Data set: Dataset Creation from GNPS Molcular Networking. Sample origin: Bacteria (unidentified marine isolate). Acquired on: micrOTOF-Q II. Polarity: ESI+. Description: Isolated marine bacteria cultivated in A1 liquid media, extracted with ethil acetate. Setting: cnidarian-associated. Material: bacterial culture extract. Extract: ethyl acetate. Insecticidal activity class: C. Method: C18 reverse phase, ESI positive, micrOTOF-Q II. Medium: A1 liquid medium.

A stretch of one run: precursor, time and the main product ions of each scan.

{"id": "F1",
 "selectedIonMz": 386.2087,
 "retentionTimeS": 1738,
 "Mz": [101.0698, 104.0524, 105.0696, 107.0831, 110.0583, 132.0837, 134.0961, 147.0635, 174.1236, 199.1345, 258.2132, 260.1458, 264.1456, 269.2428, 276.1063, 289.1499, 300.1439, 305.1946, 312.1650, 323.2527, 327.1479, 332.1606, 340.1677, 341.2009, 341.2853, 342.6843, 355.2198, 356.1697, 357.2429, 358.2350, 366.1523, 369.2253, 371.2295, 372.2554, 384.2447, 386.2136],
 "intensity": [5, 4, 4, 3, 3, 4, 4, 4, 5, 3, 3, 4, 5, 4, 4, 3, 4, 4, 3, 4, 3, 4, 4, 6, 4, 3, 6, 8, 4, 4, 4, 8, 7, 4, 5, 100]}

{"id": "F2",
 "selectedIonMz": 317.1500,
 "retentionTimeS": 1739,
 "Mz": [93.0094, 103.0482, 105.0671, 106.0776, 119.0380, 132.0645, 240.1568, 254.0977, 256.2362, 272.1411, 273.0759, 274.2073, 275.2212, 277.2239, 284.0883, 289.0825, 293.8958, 300.2526, 301.1311, 302.1683, 303.1429, 303.2584, 310.1391, 313.3385, 315.0591, 315.1929, 315.2728],
 "intensity": [12, 53, 100, 10, 12, 10, 9, 10, 10, 12, 12, 10, 9, 22, 15, 13, 9, 11, 13, 23, 13, 12, 19, 6, 10, 16, 17]}

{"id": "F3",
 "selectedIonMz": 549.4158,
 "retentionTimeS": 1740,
 "Mz": [115.0713, 117.0883, 141.1157, 174.1196, 176.1316, 267.1877, 289.2044, 291.2144, 298.3461, 305.1642, 316.1173, 318.1129, 321.0843, 331.2168, 336.1090, 337.1153, 338.1146, 349.2553, 369.2300, 371.2435, 376.1324, 377.1388, 389.2361, 407.2971, 431.2725, 434.3275, 465.3368, 467.3496, 483.3706, 492.2511, 523.3878, 530.2618, 540.4055, 541.3864, 547.2500, 547.4783],
 "intensity": [29, 100, 10, 9, 10, 9, 9, 33, 9, 9, 12, 10, 41, 9, 56, 20, 20, 32, 12, 9, 35, 10, 19, 41, 15, 9, 22, 11, 11, 11, 13, 14, 18, 12, 16, 22]}

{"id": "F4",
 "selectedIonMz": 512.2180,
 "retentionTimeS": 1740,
 "Mz": [118.0628, 132.0793, 174.1298, 299.1512, 301.1728, 315.1855, 316.1923, 330.2046, 331.2174, 332.2218, 345.2325, 346.2332, 510.5154],
 "intensity": [14, 9, 9, 5, 10, 58, 17, 6, 100, 22, 77, 23, 7]}

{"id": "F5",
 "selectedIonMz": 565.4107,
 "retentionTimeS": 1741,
 "Mz": [107.0833, 133.0868, 285.2769, 286.2924, 298.3457, 299.3543, 309.1876, 312.3207, 321.0913, 329.2997, 333.1758, 353.2260, 355.1833, 369.1987, 370.1992, 371.1982, 383.1973, 385.2297, 387.2684, 397.2405, 399.2426, 400.2541, 417.2351, 429.2229, 450.2738, 479.3965, 485.2948, 492.1535, 507.1694, 509.1844, 547.3793, 548.2613, 562.5521, 563.2254, 563.3528, 563.5200],
 "intensity": [33, 76, 71, 38, 44, 43, 36, 77, 40, 48, 39, 27, 27, 53, 76, 35, 32, 68, 28, 49, 100, 35, 32, 33, 28, 27, 36, 30, 40, 28, 27, 32, 82, 83, 45, 39]}

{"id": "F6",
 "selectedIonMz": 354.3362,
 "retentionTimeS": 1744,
 "Mz": [95.0793, 97.0934, 100.0766, 105.0627, 109.0957, 111.1193, 115.1101, 134.0901, 145.0931, 158.9595, 269.2394, 270.2381, 275.2887, 277.2556, 285.2533, 288.1576, 291.3188, 292.3054, 294.3016, 301.2845, 302.2834, 309.3163, 310.3119, 316.1537, 319.3013, 320.2914, 325.7099, 327.3028, 336.3323, 337.1922, 337.3086, 338.3417, 346.2249, 351.2752, 352.3670, 354.3411],
 "intensity": [27, 11, 11, 12, 23, 24, 18, 11, 12, 11, 13, 12, 12, 13, 11, 13, 29, 15, 14, 100, 20, 53, 32, 13, 84, 16, 11, 12, 27, 11, 79, 12, 10, 12, 11, 71]}

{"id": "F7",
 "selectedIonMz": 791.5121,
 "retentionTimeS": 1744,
 "Mz": [107.0865, 117.0890, 130.0674, 131.0706, 156.0746, 291.2357, 309.1967, 317.2470, 328.2265, 330.7228, 333.1953, 339.2806, 343.1505, 369.3857, 387.2769, 388.2741, 423.3037, 432.2978, 445.3160, 508.4676, 560.4067, 561.4079, 605.5490, 606.5646, 617.4342, 618.4326, 621.4111, 638.3734, 657.4244, 736.4399, 757.2866, 774.4822, 775.4889, 776.4858, 777.4762, 791.5029],
 "intensity": [4, 3, 23, 4, 4, 3, 3, 3, 4, 3, 6, 3, 3, 4, 29, 20, 3, 10, 4, 3, 10, 8, 69, 9, 3, 9, 4, 3, 3, 4, 4, 22, 16, 6, 3, 100]}

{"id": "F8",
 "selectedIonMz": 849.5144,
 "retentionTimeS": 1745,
 "Mz": [130.0643, 133.0901, 290.1187, 291.1197, 301.1731, 317.1030, 318.1103, 330.1506, 331.1505, 332.1625, 333.1597, 342.1291, 347.2403, 358.1493, 376.1569, 377.1628, 388.2865, 423.2965, 462.2775, 488.2271, 489.2479, 497.1199, 503.2668, 504.2722, 505.2690, 506.2968, 521.3724, 522.3066, 529.2244, 531.2441, 547.2599, 548.2726, 549.2777, 550.2945, 677.3408, 832.3907],
 "intensity": [5, 6, 25, 12, 5, 7, 21, 79, 64, 28, 7, 5, 7, 27, 26, 11, 6, 6, 5, 5, 7, 6, 59, 100, 17, 9, 6, 8, 5, 8, 16, 19, 38, 8, 6, 6]}

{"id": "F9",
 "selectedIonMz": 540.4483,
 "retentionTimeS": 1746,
 "Mz": [105.0659, 117.0883, 141.1584, 142.0679, 273.2440, 274.2418, 291.2428, 292.0512, 292.2469, 307.2048, 310.0853, 330.1665, 331.2763, 332.0968, 341.1843, 345.2962, 351.2266, 358.1421, 375.2209, 377.2081, 390.3380, 451.3361, 469.2816, 496.2064, 497.2126, 498.1785, 503.2807, 511.2156, 523.4207, 524.4272, 527.4102, 537.4112, 537.5793, 538.3030, 538.5922, 540.4506],
 "intensity": [9, 11, 5, 8, 72, 16, 14, 10, 9, 6, 6, 7, 43, 7, 6, 7, 7, 6, 7, 10, 6, 6, 7, 14, 7, 5, 9, 5, 33, 7, 11, 9, 34, 7, 100, 31]}

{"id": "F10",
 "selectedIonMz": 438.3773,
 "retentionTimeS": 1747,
 "Mz": [89.0580, 105.0754, 109.1031, 117.0735, 119.0801, 121.0882, 133.0898, 271.2655, 283.2009, 291.2371, 292.0450, 302.1309, 305.2243, 324.0791, 330.1540, 330.3080, 333.2592, 339.2640, 342.1136, 367.3488, 395.1909, 397.2096, 398.4214, 399.1698, 419.3095, 421.3500, 422.3493, 424.3683, 436.2797, 436.3934, 436.8564],
 "intensity": [6, 7, 4, 5, 8, 5, 13, 6, 5, 9, 4, 6, 4, 5, 5, 4, 11, 8, 5, 6, 4, 5, 6, 12, 5, 100, 19, 4, 4, 37, 4]}

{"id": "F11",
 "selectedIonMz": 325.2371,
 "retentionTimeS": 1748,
 "Mz": [95.0650, 104.9828, 134.0988, 145.0783, 254.0325, 272.2209, 272.7380, 276.2690, 280.2065, 287.1740, 291.3178, 292.1935, 307.2184, 323.3631, 323.6697],
 "intensity": [80, 44, 69, 58, 78, 67, 62, 71, 56, 100, 27, 78, 89, 60, 44]}

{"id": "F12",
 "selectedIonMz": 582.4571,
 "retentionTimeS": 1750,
 "Mz": [97.0586, 101.0681, 105.0690, 131.0746, 266.1037, 283.1808, 289.1565, 291.2445, 301.2934, 315.1522, 335.2780, 345.1575, 347.1662, 350.0504, 355.2784, 358.1555, 371.2285, 377.2136, 401.2702, 415.2672, 417.2668, 443.0821, 541.2775, 551.2841, 563.4311, 564.3740, 565.3682, 567.4102, 568.2826, 569.4464, 579.5568, 579.6713, 580.1486, 580.3772, 580.5867, 582.4638],
 "intensity": [14, 8, 9, 9, 9, 9, 9, 15, 10, 8, 9, 9, 9, 10, 11, 8, 25, 10, 9, 16, 9, 8, 10, 8, 9, 16, 12, 14, 8, 10, 11, 8, 14, 13, 44, 100]}

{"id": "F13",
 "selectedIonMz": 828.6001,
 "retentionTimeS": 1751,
 "Mz": [95.0919, 103.0679, 107.0999, 115.0741, 117.0868, 131.0832, 133.0811, 290.1205, 291.2078, 308.2529, 331.2064, 332.1467, 345.2198, 355.1322, 356.2868, 361.2856, 362.0402, 370.4331, 382.2761, 400.2383, 411.3085, 423.3030, 429.3317, 441.3153, 461.2352, 485.1907, 514.0133, 551.5012, 557.2649, 571.8325, 602.2736, 695.1167, 735.9659, 797.3173, 811.4232, 828.6051],
 "intensity": [9, 9, 9, 23, 11, 10, 13, 10, 21, 10, 18, 14, 11, 10, 10, 10, 11, 10, 13, 11, 18, 9, 15, 10, 10, 11, 10, 15, 12, 14, 10, 10, 10, 14, 10, 100]}

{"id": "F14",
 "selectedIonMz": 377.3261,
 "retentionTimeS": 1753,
 "Mz": [105.0419, 107.0788, 110.0692, 117.0499, 123.0925, 177.0779, 267.1504, 273.1407, 275.1521, 278.1037, 289.1451, 290.1894, 299.2218, 301.2228, 303.1858, 311.2110, 313.1028, 315.1857, 316.1484, 317.2776, 319.2542, 321.1719, 329.1467, 330.2070, 331.2143, 332.2145, 335.2746, 346.2349, 347.2514, 348.1044, 350.0709, 358.1569, 359.1323, 363.3130, 371.2991, 375.2530],
 "intensity": [16, 14, 15, 27, 13, 13, 15, 23, 15, 13, 16, 21, 46, 15, 14, 13, 16, 20, 14, 12, 17, 13, 34, 12, 100, 45, 14, 79, 26, 14, 12, 21, 17, 14, 13, 26]}

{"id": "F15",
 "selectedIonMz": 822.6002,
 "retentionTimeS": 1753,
 "Mz": [109.0995, 133.0827, 272.2148, 291.2342, 303.0984, 303.1805, 307.2617, 330.1304, 346.1420, 347.2369, 349.2817, 354.1246, 359.2504, 376.3247, 377.1073, 378.2597, 381.2310, 422.3127, 423.2924, 424.3232, 425.3190, 461.2201, 464.2005, 475.2121, 483.3286, 534.3342, 535.2066, 551.4886, 558.5029, 613.4365, 614.4655, 635.4434, 650.3979, 691.2607, 805.5682, 806.5753],
 "intensity": [38, 56, 42, 70, 42, 46, 56, 60, 72, 55, 38, 39, 43, 64, 46, 39, 54, 62, 56, 93, 45, 46, 45, 50, 46, 48, 46, 50, 45, 100, 74, 42, 54, 65, 59, 81]}

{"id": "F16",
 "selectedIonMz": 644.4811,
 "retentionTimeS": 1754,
 "Mz": [101.0524, 117.0907, 133.0888, 272.2105, 287.2090, 290.1248, 291.2127, 292.2223, 301.2820, 309.2083, 328.7753, 331.2547, 334.1755, 349.2568, 357.2231, 359.2493, 376.3206, 396.2237, 407.3206, 408.3176, 426.2176, 429.2315, 432.2903, 446.2545, 456.2042, 484.2360, 495.3829, 497.8828, 607.4072, 612.2662, 627.4761, 641.4094, 641.5539, 642.2941, 642.4932, 644.4802],
 "intensity": [31, 53, 21, 29, 26, 21, 55, 24, 22, 23, 20, 22, 21, 33, 40, 22, 22, 22, 33, 35, 22, 58, 21, 23, 20, 21, 21, 20, 20, 21, 36, 29, 30, 72, 100, 56]}

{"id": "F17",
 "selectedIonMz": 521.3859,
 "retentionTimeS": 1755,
 "Mz": [133.0862, 134.0939, 176.0959, 265.1146, 268.1116, 270.0731, 284.1721, 285.2755, 288.0865, 289.0915, 300.1052, 309.1905, 311.2090, 327.1038, 329.3096, 330.1436, 344.0859, 346.1566, 349.2885, 353.2207, 377.2072, 392.3336, 397.2540, 406.2426, 415.2567, 437.2981, 465.3234, 467.3382, 479.4155, 481.3495, 490.1822, 503.2977, 518.4739, 519.3025, 519.5403, 519.7156],
 "intensity": [24, 9, 13, 10, 12, 57, 9, 18, 100, 27, 16, 14, 10, 10, 20, 11, 9, 14, 10, 19, 19, 9, 16, 12, 12, 12, 24, 15, 9, 16, 12, 19, 25, 71, 16, 10]}

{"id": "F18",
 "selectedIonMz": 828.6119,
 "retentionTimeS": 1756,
 "Mz": [98.0686, 107.0957, 118.0659, 270.7093, 296.1400, 313.2675, 330.1430, 332.1407, 349.3082, 355.2269, 359.2376, 363.2516, 369.2273, 370.2530, 376.3125, 377.2482, 389.2080, 394.1461, 411.1363, 423.3191, 424.3093, 427.2331, 439.2992, 461.2328, 465.3467, 469.2802, 472.3474, 563.4310, 637.6142, 660.3062, 689.3829, 712.4021, 751.2328, 792.5111, 805.3658, 811.4976],
 "intensity": [31, 33, 35, 42, 40, 33, 54, 31, 36, 30, 30, 31, 37, 30, 35, 30, 31, 35, 30, 100, 47, 72, 29, 30, 48, 29, 29, 32, 33, 33, 33, 34, 34, 30, 37, 33]}

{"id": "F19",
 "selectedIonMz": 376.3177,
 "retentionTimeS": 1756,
 "Mz": [95.0734, 105.0330, 124.0834, 273.0900, 275.1361, 278.1510, 279.1899, 288.2523, 289.1687, 291.1718, 294.1736, 299.2174, 301.1655, 303.1557, 314.1503, 315.1801, 321.1358, 321.2444, 330.1422, 331.2135, 332.2363, 335.2390, 336.2964, 345.2151, 346.2342, 347.3450, 350.1870, 354.1315, 354.1963, 358.1457, 360.0781, 360.2621, 363.0940, 374.1629, 374.2632, 376.3148],
 "intensity": [1, 3, 2, 1, 3, 1, 2, 1, 5, 2, 2, 2, 2, 2, 2, 3, 2, 2, 2, 12, 2, 2, 2, 2, 8, 2, 1, 2, 2, 2, 2, 2, 9, 2, 4, 100]}

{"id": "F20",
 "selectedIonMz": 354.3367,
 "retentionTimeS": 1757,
 "Mz": [95.0806, 97.0976, 99.0869, 101.0691, 103.0537, 110.0972, 111.1053, 119.0686, 125.1308, 132.0754, 178.8131, 264.1828, 265.1761, 267.1989, 280.2026, 294.2152, 295.2200, 296.2343, 298.1828, 302.2896, 309.3113, 310.1642, 314.1204, 315.1560, 318.0381, 319.2987, 320.3414, 321.2747, 324.3215, 330.1429, 336.2493, 337.3019, 338.3158, 352.2666],
 "intensity": [4, 5, 10, 5, 4, 5, 5, 5, 4, 5, 4, 5, 6, 5, 14, 28, 13, 4, 4, 11, 16, 5, 5, 4, 5, 15, 5, 5, 4, 7, 5, 13, 8, 100]}

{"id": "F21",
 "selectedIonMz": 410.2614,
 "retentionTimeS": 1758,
 "Mz": [92.0405, 93.0563, 107.0552, 120.0812, 150.0229, 185.1039, 252.0482, 269.2006, 270.2029, 276.1258, 298.2484, 311.1794, 313.1141, 322.1392, 326.1740, 327.1762, 363.1402, 408.1362, 408.3464, 410.2625],
 "intensity": [2, 2, 4, 2, 1, 2, 2, 32, 5, 1, 1, 2, 1, 2, 10, 1, 2, 2, 4, 100]}

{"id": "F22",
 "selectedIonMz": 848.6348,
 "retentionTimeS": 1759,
 "Mz": [290.1174, 291.1192, 330.1479, 331.1533, 332.1653, 347.2501, 488.2492, 503.2708, 504.2716, 505.2773, 635.3716, 636.3948, 637.3734, 848.6368],
 "intensity": [36, 5, 100, 37, 8, 9, 9, 68, 38, 10, 6, 9, 4, 8]}

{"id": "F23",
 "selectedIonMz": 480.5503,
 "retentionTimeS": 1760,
 "Mz": [105.0720, 107.0896, 117.0993, 270.3265, 283.1685, 284.2204, 290.1376, 297.2570, 302.1429, 304.1891, 315.2841, 319.2729, 327.1353, 340.2943, 345.2035, 347.2078, 349.1665, 349.3205, 353.1931, 357.1173, 361.2431, 371.2126, 385.2325, 418.2003, 423.3026, 430.2840, 436.1613, 443.3397, 444.2123, 446.3459, 461.3346, 462.3258, 465.3981, 466.2873, 478.4353, 480.5471],
 "intensity": [3, 2, 1, 1, 3, 1, 1, 1, 1, 1, 1, 1, 1, 1, 1, 1, 2, 1, 1, 1, 1, 2, 1, 1, 1, 2, 1, 1, 1, 1, 2, 1, 1, 1, 13, 100]}

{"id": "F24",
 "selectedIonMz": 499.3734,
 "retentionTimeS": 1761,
 "Mz": [89.0546, 99.0782, 110.0547, 119.0862, 121.0609, 129.0644, 133.0877, 261.2191, 283.2158, 285.2627, 287.2366, 291.2298, 292.2349, 301.2484, 305.2454, 309.1792, 313.1080, 320.1472, 325.0797, 327.2088, 328.1349, 330.1460, 330.3198, 349.2675, 367.0609, 376.1770, 377.2187, 392.3436, 401.1854, 423.3158, 444.2228, 459.2556, 460.2469, 483.3791, 496.4715, 497.3636],
 "intensity": [19, 16, 18, 46, 24, 35, 73, 29, 17, 21, 24, 100, 47, 20, 71, 24, 24, 19, 19, 22, 21, 17, 19, 22, 16, 16, 18, 17, 16, 19, 21, 30, 16, 33, 37, 56]}

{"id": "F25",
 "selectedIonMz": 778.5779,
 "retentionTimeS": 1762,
 "Mz": [287.2370, 289.1970, 291.2204, 299.7484, 307.2678, 317.2431, 330.1530, 335.2583, 336.2942, 347.2475, 359.2358, 365.1584, 371.2148, 387.2784, 388.2821, 401.2714, 423.3040, 425.2639, 433.2899, 443.2737, 507.3123, 511.3490, 515.2245, 528.2352, 545.3414, 569.4085, 570.3909, 571.3966, 574.5137, 591.5367, 596.3837, 627.4501, 749.3479, 761.5306, 762.5244, 763.5213],
 "intensity": [20, 21, 44, 17, 19, 24, 35, 38, 22, 28, 16, 18, 17, 100, 31, 25, 21, 26, 16, 16, 23, 19, 19, 17, 19, 85, 69, 22, 16, 19, 16, 23, 18, 72, 61, 19]}

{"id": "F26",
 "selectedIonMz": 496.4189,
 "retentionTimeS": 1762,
 "Mz": [95.0911, 105.0334, 107.0738, 117.0907, 130.0394, 251.1684, 275.1648, 283.1857, 287.2519, 288.2581, 291.2128, 300.3094, 305.1765, 306.1833, 318.2256, 326.2689, 329.2336, 339.0832, 345.3227, 355.2116, 365.1158, 369.1345, 379.3289, 415.3571, 421.3447, 433.2277, 453.3212, 461.1830, 461.3277, 477.2991, 479.3867, 483.3687, 489.7106, 493.4350, 494.2897, 494.4754],
 "intensity": [7, 9, 5, 9, 5, 6, 6, 12, 32, 9, 7, 7, 8, 6, 6, 5, 6, 7, 7, 10, 20, 5, 6, 7, 7, 6, 6, 8, 8, 9, 13, 7, 6, 7, 29, 100]}

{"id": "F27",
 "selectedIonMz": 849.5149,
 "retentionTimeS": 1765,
 "Mz": [290.1196, 291.1233, 319.1761, 330.1473, 331.1548, 332.1597, 333.1645, 488.2467, 489.2450, 503.2705, 504.2715, 505.2767, 506.2663, 677.3902],
 "intensity": [31, 16, 8, 100, 60, 31, 4, 7, 8, 66, 95, 30, 4, 5]}

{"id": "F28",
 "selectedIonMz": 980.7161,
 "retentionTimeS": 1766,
 "Mz": [117.0946, 290.1231, 291.1129, 315.1835, 330.1500, 331.1617, 335.2194, 351.1470, 352.2632, 368.4534, 392.1622, 401.2273, 433.2550, 480.5364, 489.3806, 493.2896, 503.2679, 504.2660, 504.8282, 505.2740, 507.3554, 560.3409, 581.2396, 590.3678, 591.2663, 591.5427, 592.3923, 593.2816, 686.3777, 721.2761, 814.0988, 815.4202, 921.9960, 962.5708, 964.6827, 980.7037],
 "intensity": [13, 28, 22, 12, 55, 15, 13, 12, 18, 14, 16, 22, 16, 13, 13, 15, 90, 34, 15, 23, 12, 13, 13, 18, 16, 13, 13, 14, 12, 12, 20, 12, 12, 16, 19, 100]}

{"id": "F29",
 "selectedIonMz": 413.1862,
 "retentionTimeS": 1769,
 "Mz": [105.0661, 272.2443, 273.0300, 274.0350, 280.6969, 284.2413, 291.1111, 299.2413, 314.0904, 333.1404, 355.2014, 359.2048, 369.2020, 371.3452, 385.2187, 396.3112, 397.2846, 398.1898, 411.2616, 411.3881],
 "intensity": [7, 5, 100, 7, 8, 5, 6, 4, 5, 9, 6, 5, 7, 4, 5, 7, 4, 4, 10, 16]}

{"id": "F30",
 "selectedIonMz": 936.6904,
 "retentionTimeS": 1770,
 "Mz": [113.0528, 118.0939, 271.0388, 290.1166, 292.0360, 302.1573, 316.1073, 324.0897, 327.1678, 330.1623, 331.1449, 338.2544, 342.0954, 345.0417, 345.2702, 346.2548, 351.2345, 380.0949, 393.2023, 434.2232, 447.2392, 465.3004, 468.7518, 481.2952, 483.3477, 485.2076, 502.2954, 524.4828, 549.2655, 582.4187, 811.8496, 820.5287, 880.4421, 883.4254, 894.5040, 920.6375],
 "intensity": [42, 96, 40, 96, 43, 50, 42, 42, 42, 100, 50, 51, 42, 39, 43, 45, 42, 39, 53, 52, 38, 42, 39, 53, 52, 38, 40, 42, 56, 39, 42, 45, 56, 38, 45, 40]}

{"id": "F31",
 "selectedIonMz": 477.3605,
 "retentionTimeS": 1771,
 "Mz": [95.0878, 105.0665, 110.0965, 117.0605, 133.0965, 256.2836, 265.1590, 270.3122, 296.2079, 305.1568, 309.1985, 317.2415, 318.7248, 327.1814, 328.3190, 333.1745, 351.2015, 353.2238, 354.2179, 369.1894, 370.2072, 371.2156, 383.2583, 385.2355, 386.2340, 395.1290, 397.2329, 400.2515, 419.1568, 427.0202, 430.2852, 443.2962, 444.3460, 457.2554, 459.2863, 475.3108],
 "intensity": [25, 100, 24, 35, 31, 28, 28, 58, 27, 24, 36, 25, 28, 42, 25, 38, 25, 37, 48, 63, 70, 44, 37, 81, 43, 34, 36, 36, 31, 41, 24, 31, 41, 38, 72, 58]}

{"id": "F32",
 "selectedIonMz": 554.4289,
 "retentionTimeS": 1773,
 "Mz": [103.0375, 283.1712, 295.1753, 301.2609, 313.1828, 323.1783, 341.1857, 342.1857, 371.2424, 385.2519, 423.2287, 528.3356, 537.4152, 542.3494, 551.6099, 552.3958, 552.5532],
 "intensity": [18, 4, 19, 5, 19, 8, 100, 12, 12, 8, 5, 6, 4, 6, 6, 6, 8]}

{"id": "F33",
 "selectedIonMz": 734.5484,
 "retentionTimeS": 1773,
 "Mz": [116.0518, 119.0963, 147.0820, 291.2358, 292.2290, 313.1997, 331.2583, 340.1006, 341.0989, 347.2463, 349.2750, 358.2695, 374.1386, 379.2912, 385.2707, 387.2879, 388.2892, 399.2374, 432.2322, 433.2462, 457.2766, 462.2436, 525.3785, 525.5463, 526.3873, 560.3844, 565.3421, 583.4162, 584.4161, 717.5071, 718.5237, 719.5197, 731.5176, 732.5355, 732.8195, 734.5411],
 "intensity": [3, 2, 2, 9, 2, 5, 4, 2, 2, 5, 3, 2, 2, 3, 2, 7, 4, 7, 3, 3, 2, 3, 25, 2, 7, 2, 2, 14, 3, 15, 8, 4, 3, 34, 7, 100]}

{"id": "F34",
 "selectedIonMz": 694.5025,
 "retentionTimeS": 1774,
 "Mz": [290.1135, 307.2598, 330.1413, 347.2522, 348.2530, 503.2699, 520.3673, 521.3694, 522.3677, 691.4963, 692.4946, 694.5085],
 "intensity": [5, 15, 8, 61, 15, 8, 100, 44, 11, 7, 9, 11]}

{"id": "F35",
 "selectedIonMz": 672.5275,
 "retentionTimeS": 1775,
 "Mz": [101.0562, 251.0438, 270.1880, 280.2296, 281.1746, 283.1757, 290.1247, 309.1904, 314.1094, 323.1926, 327.2022, 330.1514, 331.1478, 335.2260, 347.2459, 349.2950, 353.2128, 357.1464, 371.2307, 381.2368, 385.2696, 401.2140, 415.2673, 419.2179, 459.2829, 460.2868, 461.3022, 503.2696, 503.4268, 555.2907, 655.5027, 657.4230, 660.3787, 670.3800, 670.5951, 672.5218],
 "intensity": [10, 4, 5, 4, 6, 6, 18, 7, 6, 5, 5, 30, 9, 4, 30, 4, 6, 7, 6, 7, 4, 6, 6, 4, 71, 20, 5, 7, 4, 4, 15, 7, 4, 10, 8, 100]}

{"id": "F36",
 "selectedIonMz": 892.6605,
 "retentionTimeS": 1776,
 "Mz": [117.0934, 269.1930, 272.2585, 290.1149, 291.2271, 296.2164, 330.1382, 340.1851, 344.1541, 346.1346, 347.2437, 360.1670, 361.1664, 367.2863, 369.2720, 413.1858, 423.3136, 473.3467, 479.3856, 494.3086, 498.2480, 504.4456, 505.2408, 505.4195, 506.2512, 506.4846, 511.1472, 533.2807, 535.5087, 548.2491, 578.1613, 615.1832, 772.6362, 876.4128, 876.6030, 877.6338],
 "intensity": [64, 41, 46, 53, 43, 60, 67, 39, 62, 38, 39, 77, 64, 41, 46, 66, 41, 75, 43, 39, 39, 55, 100, 41, 61, 42, 47, 51, 41, 50, 40, 40, 49, 39, 47, 46]}

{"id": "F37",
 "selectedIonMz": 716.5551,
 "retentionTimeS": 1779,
 "Mz": [133.0849, 330.1539, 358.1460, 374.1430, 376.1591, 377.1551, 459.2832, 503.3064, 504.3125, 505.3166, 699.5217, 716.5527],
 "intensity": [3, 3, 5, 4, 8, 4, 3, 70, 16, 5, 6, 100]}

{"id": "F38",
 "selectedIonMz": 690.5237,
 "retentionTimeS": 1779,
 "Mz": [109.1012, 118.0821, 291.2272, 293.1870, 299.7438, 301.1296, 305.2416, 307.2607, 317.2339, 330.1506, 331.1617, 335.2566, 337.2051, 338.2057, 347.2484, 348.2446, 355.2195, 357.2213, 399.2264, 481.3460, 482.3497, 483.3646, 503.2798, 520.3714, 521.3684, 539.3920, 547.4658, 549.4703, 551.5026, 658.4267, 673.4879, 674.4824, 687.5614, 688.3704, 688.4985, 690.5192],
 "intensity": [6, 6, 8, 6, 5, 6, 7, 6, 5, 21, 9, 9, 7, 5, 37, 10, 10, 5, 8, 34, 15, 5, 13, 59, 12, 13, 14, 6, 11, 6, 37, 18, 7, 5, 8, 100]}

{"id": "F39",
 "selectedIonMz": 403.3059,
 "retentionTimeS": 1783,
 "Mz": [101.0551, 106.0922, 121.0991, 256.1040, 258.1344, 272.6954, 293.2246, 296.2168, 312.2961, 313.0965, 314.1674, 317.2152, 329.1703, 335.1697, 347.1621, 348.1020, 348.1690, 348.3065, 349.3439, 352.3339, 355.2227, 356.1943, 357.2192, 358.2276, 361.1873, 365.2977, 367.3292, 371.2086, 371.3608, 372.2461, 385.2789, 386.2367, 387.2791, 388.2853, 395.7347, 401.3665],
 "intensity": [28, 19, 18, 25, 17, 21, 16, 23, 16, 16, 23, 17, 16, 16, 20, 16, 16, 20, 17, 20, 17, 21, 45, 31, 20, 26, 19, 78, 18, 32, 42, 18, 100, 32, 21, 34]}

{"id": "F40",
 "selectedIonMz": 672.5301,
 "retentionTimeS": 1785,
 "Mz": [330.1495, 459.2809, 460.2827, 461.2932, 655.5057, 660.3505, 672.5250],
 "intensity": [23, 100, 23, 5, 4, 7, 75]}
